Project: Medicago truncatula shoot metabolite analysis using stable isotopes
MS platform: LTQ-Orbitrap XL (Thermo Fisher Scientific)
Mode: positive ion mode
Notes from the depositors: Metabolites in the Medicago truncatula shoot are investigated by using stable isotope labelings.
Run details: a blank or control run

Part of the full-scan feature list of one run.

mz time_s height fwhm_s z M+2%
267.180 1239 9.5e3 14 - -
284.207 1239 8.2e3 24 - -
167.016 1239 8.1e3 14 - -
289.162 1239 7.6e3 38 - -
218.139 1242 1.2e4 19 - -
171.102 1242 9.8e3 65 - -
577.067 1242 8.9e3 10 - -
238.201 1244 1.8e4 41 - -
256.263 1244 1.0e4 95 - -
577.149 1244 8.8e3 24 - -
178.561 1246 8.2e3 17 - -
446.260 1249 2.3e4 12 - -
577.007 1251 9.4e3 21 - -
273.181 1254 2.7e4 7 - -
334.222 1254 2.2e4 10 - -
284.139 1254 1.8e4 10 - -
159.084 1254 1.4e4 79 - -
268.115 1254 1.4e4 329 - -
149.117 1254 8.8e3 29 - -
210.110 1261 1.6e4 12 - -
195.092 1261 8.0e3 21 - -
284.018 1263 1.2e4 97 - -
577.310 1263 7.8e3 17 - -
183.989 1266 7.9e3 65 - -
304.212 1268 2.5e4 12 - -
232.154 1268 8.4e3 94 - -
332.207 1270 8.4e3 48 - -
402.270 1273 9.0e3 10 - -
292.206 1275 1.7e4 301 - -
138.091 1275 1.2e4 36 - -
320.237 1275 7.9e3 129 - -
577.124 1278 1.1e4 17 - -
134.992 1278 9.9e3 91 - -
490.286 1280 1.6e4 10 - -
577.275 1280 1.0e4 19 - -
328.233 1282 2.8e4 17 - -
188.628 1282 8.1e3 62 - -
577.043 1285 1.1e4 14 - -
333.188 1285 9.8e3 23 - -
272.201 1285 8.8e3 645 - -
290.196 1287 2.1e4 16 - -
311.206 1287 1.1e4 16 - -
249.135 1287 8.7e3 16 - -
262.165 1290 2.8e4 16 - -
227.128 1290 2.4e4 28 - -
267.120 1290 1.9e4 16 - -
171.102 1290 1.2e4 70 - -
306.222 1290 1.1e4 105 - -
525.288 1292 1.6e4 9 - -
242.100 1294 2.7e4 1027 - -
200.270 1294 1.5e4 12 - -
310.253 1296 7.7e3 105 - -
340.245 1298 3.0e4 11 - -
340.238 1298 2.3e4 9 - -
195.084 1298 1.2e4 27 - -
577.179 1298 9.1e3 32 - -
427.328 1300 3.1e4 9 - -
210.120 1300 3.1e4 9 - -
198.612 1300 2.9e4 7 - -
378.216 1300 2.1e4 7 - -
188.628 1300 1.4e4 20 - -
188.635 1300 1.3e4 20 - -
188.609 1300 1.3e4 20 - -
188.612 1300 1.1e4 18 - -
118.123 1300 1.1e4 72 - -
278.100 1300 9.9e3 231 - -
125.980 1300 9.5e3 71 - -
188.651 1300 9.1e3 18 - -
398.313 1300 9.0e3 7 - -
340.274 1302 2.4e4 11 - -
200.273 1302 1.9e4 42 - -
340.233 1302 1.6e4 7 - -
188.624 1302 1.5e4 18 - -
188.631 1302 1.4e4 20 - -
188.616 1302 1.4e4 18 - -
188.620 1302 1.2e4 20 - -
577.255 1302 9.3e3 12 - -
188.597 1302 7.7e3 33 - -
577.115 1303 1.1e4 23 - -
309.227 1303 8.2e3 34 - -
256.115 1305 2.9e4 1140 - -
111.117 1305 2.3e4 11 - -
259.152 1305 2.2e4 39 - -
372.223 1305 1.2e4 8 - -
833.241 1305 1.0e4 279 - -
237.170 1308 3.0e4 39 - -
129.127 1308 1.8e4 13 - -
258.131 1308 1.5e4 19 - -
167.053 1308 1.2e4 7 - -
577.166 1308 9.9e3 32 - -
193.086 1308 9.1e3 33 - -
296.139 1310 1.3e4 15 - -
234.134 1312 1.6e4 17 - -
312.178 1312 8.2e3 209 - -
294.952 1315 2.6e4 9 - -
217.974 1315 2.2e4 9 - -
351.951 1315 1.5e4 9 - -
340.957 1315 1.4e4 9 - -
276.181 1315 1.0e4 18 - -
576.979 1315 8.9e3 16 - -
